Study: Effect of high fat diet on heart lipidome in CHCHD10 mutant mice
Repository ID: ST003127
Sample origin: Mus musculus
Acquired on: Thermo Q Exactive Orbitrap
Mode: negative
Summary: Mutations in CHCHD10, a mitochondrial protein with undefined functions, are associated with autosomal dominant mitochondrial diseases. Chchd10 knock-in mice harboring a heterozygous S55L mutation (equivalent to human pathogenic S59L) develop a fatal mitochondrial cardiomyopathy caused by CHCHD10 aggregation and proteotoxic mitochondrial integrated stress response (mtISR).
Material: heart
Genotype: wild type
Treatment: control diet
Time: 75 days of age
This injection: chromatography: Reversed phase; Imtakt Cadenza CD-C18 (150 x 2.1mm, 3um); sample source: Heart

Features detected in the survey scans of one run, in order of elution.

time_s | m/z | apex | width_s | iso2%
126 | 341.0798 | 6.1e4 | 7 | -
126 | 357.1059 | 6.0e4 | 11 | -
126 | 349.0446 | 5.6e4 | 15 | -
126 | 444.0330 | 5.5e4 | 9 | -
126 | 441.1200 | 5.3e4 | 8 | -
126 | 287.0885 | 5.0e4 | 7 | -
126 | 460.1763 | 4.8e4 | 6 | -
126 | 253.0930 | 4.8e4 | 5 | -
127 | 236.0210 | 3.8e5 | 8 | -
127 | 363.1110 | 2.3e5 | 7 | -
127 | 474.0434 | 1.8e5 | 7 | -
127 | 276.0773 | 1.8e5 | 8 | 33
127 | 343.1175 | 1.6e5 | 8 | -
127 | 273.0496 | 1.4e5 | 8 | -
127 | 392.1202 | 1.2e5 | 7 | -
127 | 274.0338 | 1.0e5 | 7 | -
127 | 361.0889 | 9.3e4 | 6 | -
127 | 342.0881 | 8.1e4 | 8 | -
127 | 458.0699 | 7.7e4 | 7 | -
127 | 384.1147 | 6.0e4 | 7 | -
127 | 611.1456 | 5.1e4 | 31 | -
127 | 219.0100 | 4.6e4 | 6 | -
127 | 541.1726 | 4.6e4 | 5 | -
128 | 231.0319 | 2.2e5 | 7 | -
128 | 201.0381 | 1.5e5 | 8 | -
128 | 359.1250 | 1.3e5 | 11 | -
128 | 533.1056 | 5.6e4 | 12 | -
129 | 331.0843 | 1.0e5 | 7 | -
129 | 221.0124 | 8.7e4 | 9 | -
129 | 230.0354 | 5.7e4 | 7 | -
129 | 237.0617 | 4.5e4 | 11 | -
130 | 277.1229 | 2.3e5 | 8 | -
130 | 324.1454 | 7.6e4 | 8 | -
130 | 355.1105 | 6.7e4 | 8 | -
130 | 402.1380 | 5.5e4 | 7 | -
130 | 358.0817 | 5.4e4 | 9 | -
131 | 323.0985 | 3.6e5 | 9 | -
131 | 269.0436 | 3.4e5 | 9 | 33
131 | 261.1346 | 2.0e5 | 7 | -
131 | 233.0668 | 1.0e5 | 9 | -
131 | 279.0721 | 5.7e4 | 12 | -
135 | 298.9433 | 8.3e4 | 6 | -
135 | 329.1908 | 7.2e4 | 8 | -
137 | 659.3959 | 6.8e4 | 8 | -
140 | 214.1451 | 5.3e4 | 8 | -
142 | 329.1149 | 7.3e4 | 10 | -
143 | 341.1155 | 4.4e4 | 11 | -
144 | 527.2207 | 6.9e4 | 11 | -
146 | 228.1607 | 1.6e5 | 11 | -
146 | 481.1786 | 6.7e4 | 11 | -
154 | 313.1200 | 1.1e5 | 26 | -
155 | 497.1682 | 7.2e4 | 22 | -
155 | 225.1500 | 4.8e4 | 10 | -
158 | 447.1351 | 1.4e5 | 10 | -
158 | 280.1922 | 5.1e4 | 12 | -
161 | 329.2339 | 2.3e5 | 10 | -
169 | 327.2184 | 8.1e4 | 12 | -
169 | 455.3501 | 4.4e4 | 10 | -
176 | 555.2523 | 1.2e5 | 11 | -
177 | 509.2101 | 1.8e5 | 11 | -
181 | 432.1783 | 4.8e4 | 10 | -
184 | 469.3655 | 2.1e5 | 10 | 6
185 | 532.3615 | 1.4e5 | 10 | -
186 | 270.2081 | 9.4e4 | 10 | -
191 | 581.2422 | 6.0e4 | 10 | -
197 | 499.2605 | 2.4e5 | 10 | -
197 | 464.2773 | 1.3e5 | 10 | -
197 | 488.2387 | 8.7e4 | 12 | -
198 | 410.2221 | 5.0e5 | 8 | 30
198 | 785.4755 | 2.1e5 | 7 | 37
198 | 472.2226 | 5.4e4 | 10 | -
198 | 466.0159 | 4.4e4 | 99 | -
203 | 581.2679 | 1.5e5 | 12 | -
207 | 329.0476 | 4.2e5 | 9 | 6
207 | 375.0530 | 1.5e5 | 10 | 6
207 | 392.0434 | 1.0e5 | 9 | 8
207 | 365.0242 | 8.1e4 | 9 | 45
211 | 581.2422 | 1.3e5 | 11 | 7
216 | 516.3663 | 5.9e4 | 13 | -
218 | 380.2814 | 5.6e4 | 16 | -
221 | 432.2976 | 5.0e4 | 13 | -
222 | 243.1969 | 6.2e4 | 12 | -
225 | 431.1847 | 3.5e5 | 10 | 4
225 | 448.1751 | 1.8e5 | 9 | 4
226 | 421.1562 | 1.5e5 | 9 | 31
227 | 311.2235 | 1.1e5 | 37 | -
235 | 561.2417 | 6.0e4 | 11 | -
236 | 297.1535 | 5.3e5 | 18 | 5
236 | 265.1484 | 4.7e5 | 10 | 6
236 | 350.1261 | 5.9e4 | 9 | -
237 | 583.2838 | 1.8e5 | 11 | 6
238 | 537.2417 | 3.3e5 | 11 | 4
241 | 484.3403 | 1.2e5 | 11 | 6
241 | 467.3499 | 1.0e5 | 12 | -
248 | 390.2408 | 1.1e5 | 9 | -
248 | 269.2128 | 9.0e4 | 16 | -
248 | 458.3132 | 6.4e4 | 14 | -
252 | 309.2078 | 4.7e4 | 17 | -
256 | 643.2904 | 2.7e5 | 10 | 10
257 | 563.2571 | 1.2e5 | 26 | -
257 | 590.2514 | 4.9e4 | 10 | -
262 | 609.2991 | 1.9e5 | 12 | 5
262 | 539.2570 | 9.9e4 | 12 | -
267 | 687.2774 | 3.0e5 | 8 | 9
267 | 739.2490 | 1.1e5 | 8 | -
267 | 755.2649 | 7.8e4 | 8 | -
267 | 749.2476 | 7.6e4 | 8 | -
267 | 703.2508 | 4.9e4 | 8 | -
268 | 704.2685 | 8.7e4 | 10 | 12
268 | 295.2281 | 4.9e4 | 12 | -
269 | 481.3652 | 5.9e5 | 8 | 6
269 | 471.3363 | 1.3e5 | 8 | 29
269 | 544.2688 | 1.1e5 | 10 | -
270 | 396.1466 | 1.2e5 | 22 | -
270 | 379.1566 | 9.3e4 | 22 | -
270 | 239.1655 | 7.2e4 | 8 | -
272 | 522.2632 | 4.4e4 | 9 | -
274 | 309.1748 | 1.2e5 | 7 | -
275 | 215.1655 | 1.1e5 | 9 | -
275 | 279.1640 | 9.3e4 | 9 | -
276 | 555.2738 | 1.2e5 | 9 | 3
278 | 635.3150 | 5.3e4 | 11 | -
279 | 645.3061 | 1.1e5 | 10 | 9
279 | 589.2732 | 9.4e4 | 11 | -
279 | 315.2544 | 4.5e4 | 9 | -
281 | 512.3003 | 4.7e4 | 9 | -
285 | 562.3162 | 2.3e5 | 10 | 6
289 | 565.2733 | 1.7e5 | 11 | 3
289 | 531.2738 | 8.0e4 | 9 | -
291 | 353.2010 | 7.1e4 | 10 | -
295 | 563.2569 | 3.2e5 | 12 | -
297 | 474.2629 | 6.9e4 | 9 | -
297 | 315.2543 | 4.5e4 | 10 | -
299 | 507.2730 | 6.1e5 | 8 | 6
299 | 564.2957 | 4.7e4 | 8 | -
300 | 512.2994 | 2.6e5 | 8 | 4
300 | 538.3155 | 2.0e5 | 9 | -
300 | 810.2770 | 1.1e5 | 9 | 15
300 | 764.2811 | 9.4e4 | 8 | -
300 | 800.2783 | 7.5e4 | 9 | -
300 | 700.3464 | 5.5e4 | 8 | -
300 | 749.2791 | 5.2e4 | 9 | -
300 | 878.2641 | 5.0e4 | 9 | -
300 | 410.2372 | 4.8e4 | 6 | -
301 | 629.3211 | 5.9e5 | 8 | 7
301 | 664.3029 | 4.1e5 | 8 | 8
301 | 602.3026 | 3.9e5 | 8 | 26
301 | 552.3097 | 3.7e5 | 8 | 8
301 | 748.3062 | 2.2e5 | 11 | 10
301 | 742.2895 | 2.2e5 | 8 | 14
301 | 696.2923 | 1.7e5 | 8 | -
301 | 732.2901 | 1.6e5 | 8 | 11
301 | 697.3111 | 1.2e5 | 8 | -
301 | 670.2900 | 1.1e5 | 8 | 35
301 | 760.2614 | 1.1e5 | 8 | 34
301 | 758.2609 | 8.1e4 | 8 | -
301 | 816.2944 | 7.4e4 | 9 | -
301 | 253.1810 | 6.3e4 | 8 | -
301 | 826.2492 | 6.2e4 | 9 | -
301 | 757.2561 | 6.0e4 | 8 | -
301 | 1247.6507 | 5.6e4 | 7 | -
301 | 656.3580 | 4.8e4 | 7 | -
301 | 726.3107 | 4.8e4 | 7 | -
301 | 1196.6546 | 4.4e4 | 5 | -
302 | 1179.6641 | 1.7e5 | 7 | 25
302 | 485.0691 | 1.5e5 | 7 | 13
302 | 397.2265 | 8.7e4 | 8 | -
302 | 591.2885 | 8.7e4 | 8 | -
302 | 913.3893 | 5.8e4 | 8 | -
303 | 271.2281 | 1.6e5 | 16 | -
303 | 233.1548 | 1.2e5 | 65 | -
303 | 460.3284 | 9.3e4 | 16 | -
303 | 645.3050 | 9.0e4 | 7 | -
303 | 691.3408 | 4.7e4 | 7 | -
304 | 386.2374 | 3.5e5 | 8 | 6
306 | 241.1811 | 8.4e4 | 11 | -
308 | 570.2841 | 2.3e5 | 11 | 6
309 | 410.1620 | 1.3e5 | 25 | -
309 | 393.1721 | 1.2e5 | 24 | -
311 | 653.3023 | 1.8e5 | 10 | -
313 | 507.2728 | 3.3e5 | 7 | 6
313 | 295.2278 | 2.3e5 | 12 | -
313 | 1091.6117 | 1.8e5 | 8 | 22
313 | 323.1898 | 1.2e5 | 8 | -
313 | 850.4704 | 9.0e4 | 8 | -
313 | 677.2444 | 8.4e4 | 8 | -
313 | 1155.6632 | 6.5e4 | 6 | -
313 | 407.2203 | 6.1e4 | 12 | -
313 | 708.2890 | 6.1e4 | 8 | -
313 | 1131.6629 | 6.0e4 | 6 | -
313 | 673.3093 | 6.0e4 | 9 | -
313 | 646.2892 | 5.2e4 | 8 | -
314 | 656.3184 | 5.3e5 | 8 | 10
314 | 1067.6109 | 4.4e5 | 6 | 20
314 | 622.2552 | 3.2e5 | 9 | -
314 | 528.3089 | 2.5e5 | 7 | -
314 | 654.2365 | 2.4e5 | 8 | -
314 | 640.3017 | 2.1e5 | 7 | -
314 | 578.3019 | 1.9e5 | 8 | 37
314 | 582.2368 | 1.6e5 | 8 | -
314 | 722.2235 | 1.2e5 | 8 | -
314 | 624.2022 | 1.2e5 | 6 | -
314 | 725.5438 | 9.3e4 | 7 | -
314 | 672.2924 | 9.1e4 | 8 | -
314 | 303.2329 | 9.0e4 | 9 | -
314 | 1135.5984 | 8.9e4 | 6 | -
314 | 728.2412 | 7.3e4 | 9 | -
314 | 327.2329 | 6.6e4 | 9 | -
314 | 669.2035 | 6.3e4 | 8 | -
314 | 670.2095 | 5.9e4 | 7 | -
314 | 1139.5331 | 5.6e4 | 6 | -
314 | 868.5177 | 5.5e4 | 7 | -
314 | 614.2479 | 4.7e4 | 6 | -
314 | 1152.5856 | 4.7e4 | 7 | -
315 | 609.2567 | 5.7e5 | 8 | 10
315 | 1049.5644 | 4.7e5 | 6 | 19
315 | 605.3214 | 3.1e5 | 8 | 5
315 | 660.2535 | 3.0e5 | 9 | 6
315 | 1071.5459 | 2.4e5 | 7 | 22
315 | 608.2393 | 2.2e5 | 9 | -
315 | 644.2371 | 1.9e5 | 9 | -
315 | 640.3265 | 1.7e5 | 7 | -
315 | 724.3063 | 1.2e5 | 8 | -
315 | 676.2270 | 1.0e5 | 8 | -
315 | 672.2079 | 1.0e5 | 8 | 45
315 | 718.2909 | 9.6e4 | 8 | -
315 | 665.2061 | 7.0e4 | 8 | -
315 | 871.3421 | 6.7e4 | 8 | -
315 | 1017.5949 | 6.4e4 | 6 | -
315 | 872.4524 | 6.1e4 | 8 | -
315 | 520.2701 | 5.8e4 | 13 | -
315 | 327.1906 | 4.9e4 | 22 | -
315 | 790.2117 | 4.8e4 | 9 | -
315 | 736.2623 | 4.8e4 | 15 | -
315 | 671.2276 | 4.7e4 | 7 | -
316 | 293.1765 | 2.5e5 | 39 | -
316 | 625.2304 | 7.5e4 | 11 | -
316 | 712.2244 | 5.1e4 | 15 | -
316 | 734.2609 | 4.9e4 | 8 | -
316 | 738.1972 | 4.9e4 | 8 | -
318 | 611.3138 | 2.8e5 | 9 | -
318 | 478.2937 | 5.6e4 | 11 | -
319 | 565.2722 | 6.3e5 | 11 | -
319 | 606.3025 | 8.2e4 | 11 | -
320 | 241.1810 | 2.1e5 | 8 | -
321 | 621.3049 | 3.3e5 | 8 | 7
321 | 504.3098 | 2.8e5 | 7 | -
321 | 694.2891 | 9.9e4 | 8 | -
321 | 533.2886 | 9.8e4 | 6 | -
321 | 684.2894 | 8.5e4 | 9 | -
321 | 1083.6650 | 8.3e4 | 6 | -
321 | 649.3108 | 8.2e4 | 7 | -
321 | 546.2857 | 6.7e4 | 8 | -
321 | 844.5178 | 6.2e4 | 6 | -
321 | 1111.5986 | 5.3e4 | 8 | -
321 | 716.2801 | 5.2e4 | 7 | -
322 | 581.3211 | 4.4e5 | 7 | -
322 | 297.2435 | 3.9e5 | 13 | -
322 | 486.3438 | 3.0e5 | 13 | 6
322 | 616.3029 | 2.1e5 | 7 | -
322 | 554.3023 | 2.1e5 | 8 | 36
322 | 291.1604 | 2.0e5 | 15 | -
322 | 1043.6116 | 1.6e5 | 9 | 19
322 | 700.3061 | 1.6e5 | 7 | 11
322 | 648.2921 | 9.6e4 | 8 | -
322 | 762.2772 | 6.0e4 | 8 | -
322 | 554.3302 | 5.2e4 | 13 | 110
322 | 717.2963 | 4.4e4 | 7 | -
322 | 710.2605 | 4.3e4 | 7 | -
323 | 557.2881 | 1.5e5 | 7 | -
325 | 682.3343 | 8.5e4 | 7 | -
325 | 1019.6118 | 8.5e4 | 6 | -
325 | 631.3371 | 5.1e4 | 7 | -
326 | 585.2571 | 2.2e5 | 7 | -
326 | 647.3206 | 1.3e5 | 6 | -
326 | 616.3265 | 1.1e5 | 7 | -
326 | 584.2396 | 8.8e4 | 7 | -
326 | 1025.5648 | 8.1e4 | 6 | -
326 | 558.2375 | 7.7e4 | 7 | -
326 | 630.2368 | 7.5e4 | 8 | -
326 | 1001.5648 | 5.5e4 | 7 | -
326 | 1047.5470 | 5.3e4 | 6 | -
326 | 698.2257 | 4.4e4 | 7 | -
327 | 568.2661 | 5.3e5 | 7 | -
327 | 450.2630 | 4.8e5 | 8 | -
327 | 636.2548 | 1.4e5 | 7 | -
327 | 620.2615 | 1.3e5 | 7 | -
327 | 598.2562 | 1.0e5 | 7 | -
327 | 526.3864 | 9.6e4 | 12 | -
327 | 620.2370 | 6.6e4 | 7 | -
327 | 1023.5467 | 5.1e4 | 5 | -
327 | 704.2428 | 4.4e4 | 7 | -
327 | 303.2332 | 4.4e4 | 8 | -
328 | 367.2160 | 6.4e4 | 7 | -
329 | 509.3963 | 5.6e4 | 9 | -
331 | 637.3300 | 5.3e5 | 9 | 8
331 | 267.1967 | 2.2e5 | 7 | -
332 | 653.3021 | 3.7e5 | 7 | 10
332 | 948.3723 | 1.0e5 | 9 | -
332 | 659.2763 | 5.5e4 | 8 | -
333 | 544.2664 | 1.8e5 | 7 | -
333 | 762.2770 | 8.9e4 | 9 | -
333 | 561.2565 | 6.8e4 | 7 | -
333 | 995.6120 | 6.4e4 | 6 | -
333 | 566.3131 | 5.7e4 | 6 | -
333 | 639.2794 | 5.1e4 | 8 | -
333 | 784.2675 | 4.8e4 | 8 | -
333 | 710.2612 | 4.7e4 | 8 | -
333 | 1020.6157 | 4.7e4 | 6 | -
333 | 690.2768 | 4.6e4 | 8 | -
334 | 581.3213 | 6.1e5 | 7 | 6
334 | 526.2946 | 6.0e5 | 7 | -
334 | 504.3100 | 4.8e5 | 7 | -
334 | 319.2280 | 3.1e5 | 7 | -
334 | 554.3023 | 3.0e5 | 7 | 31
334 | 700.3062 | 2.8e5 | 8 | 6
334 | 616.3031 | 2.5e5 | 8 | -
334 | 1083.6636 | 1.9e5 | 6 | 21
334 | 648.2929 | 1.5e5 | 7 | -
334 | 694.2893 | 1.4e5 | 8 | -
334 | 649.3111 | 1.3e5 | 8 | -
334 | 622.2890 | 9.2e4 | 8 | 32
334 | 684.2900 | 9.2e4 | 8 | -
334 | 1151.6515 | 8.8e4 | 6 | -
334 | 768.2938 | 8.7e4 | 8 | -
334 | 716.2802 | 8.2e4 | 8 | -
334 | 717.2982 | 7.5e4 | 7 | -
334 | 712.2621 | 7.4e4 | 7 | 36
334 | 323.2592 | 7.0e4 | 9 | -
334 | 709.2538 | 6.2e4 | 7 | -
334 | 512.3592 | 5.6e4 | 13 | -
334 | 496.2684 | 5.5e4 | 8 | -
334 | 844.5182 | 5.3e4 | 7 | -
335 | 411.2424 | 5.8e4 | 6 | -
335 | 594.2825 | 4.7e4 | 8 | -
335 | 830.2644 | 4.3e4 | 9 | -
336 | 483.2734 | 1.7e5 | 7 | -
336 | 546.2865 | 1.1e5 | 7 | -
336 | 519.2665 | 4.7e4 | 6 | -
338 | 528.2735 | 3.2e5 | 7 | 5
338 | 526.3156 | 2.3e5 | 7 | -
339 | 567.2880 | 3.7e5 | 10 | 5
339 | 424.1780 | 1.5e5 | 19 | -
340 | 407.1878 | 1.6e5 | 19 | -
340 | 520.2701 | 1.0e5 | 8 | -
340 | 475.1752 | 4.4e4 | 14 | -
341 | 617.3047 | 1.5e5 | 15 | -
341 | 658.3350 | 1.1e5 | 8 | -
341 | 663.3460 | 7.9e4 | 11 | -
341 | 750.3218 | 7.7e4 | 8 | -
341 | 607.3380 | 6.1e4 | 7 | -
341 | 447.2151 | 5.5e4 | 7 | -
341 | 559.3046 | 4.7e4 | 7 | -
341 | 665.2930 | 4.5e4 | 7 | -
342 | 682.3347 | 2.4e5 | 8 | 14
342 | 631.3376 | 1.4e5 | 8 | -
342 | 801.9853 | 1.3e5 | 7 | -
342 | 641.3042 | 7.9e4 | 10 | -
342 | 604.3188 | 7.3e4 | 7 | -
342 | 554.3246 | 6.8e4 | 7 | -
342 | 666.3205 | 4.9e4 | 7 | -
342 | 784.9943 | 4.8e4 | 7 | -
344 | 561.2572 | 1.0e5 | 8 | 17
344 | 612.2543 | 7.6e4 | 8 | -
344 | 574.2561 | 5.1e4 | 7 | -
345 | 544.2664 | 2.6e5 | 10 | -
345 | 640.3631 | 1.5e5 | 7 | -
345 | 577.2766 | 8.8e4 | 8 | 28
345 | 337.2059 | 7.3e4 | 7 | -
345 | 529.3323 | 5.2e4 | 8 | -
346 | 643.3197 | 5.9e5 | 10 | 8
346 | 554.2883 | 1.1e5 | 7 | -
346 | 504.2739 | 7.5e4 | 7 | -
346 | 307.1953 | 4.3e4 | 7 | -
347 | 613.2318 | 5.4e4 | 7 | -
347 | 711.3074 | 4.7e4 | 11 | -
347 | 560.3017 | 4.4e4 | 7 | -
348 | 551.2611 | 3.8e5 | 7 | -
348 | 593.3044 | 1.7e5 | 11 | -
348 | 568.2507 | 1.4e5 | 7 | -
348 | 619.2486 | 1.1e5 | 7 | -
348 | 250.1451 | 8.4e4 | 11 | -
348 | 603.2330 | 6.4e4 | 7 | -
348 | 279.2331 | 6.1e4 | 11 | -
348 | 687.2364 | 4.4e4 | 6 | -
350 | 552.3315 | 1.5e5 | 10 | -
351 | 388.2531 | 5.7e5 | 7 | 3
351 | 417.2112 | 5.1e4 | 22 | -
351 | 592.3283 | 4.6e4 | 7 | -
352 | 502.2949 | 1.8e5 | 8 | -
352 | 444.3334 | 4.7e4 | 6 | -
352 | 624.2713 | 4.7e4 | 8 | -
352 | 311.1842 | 4.5e4 | 7 | -
353 | 594.2827 | 3.8e5 | 8 | 6
353 | 243.1967 | 2.7e5 | 7 | -
353 | 611.2732 | 1.4e5 | 8 | -
353 | 662.2703 | 1.2e5 | 8 | -
353 | 255.2332 | 8.5e4 | 10 | -
353 | 584.2542 | 5.7e4 | 6 | -
353 | 656.2533 | 5.1e4 | 8 | -
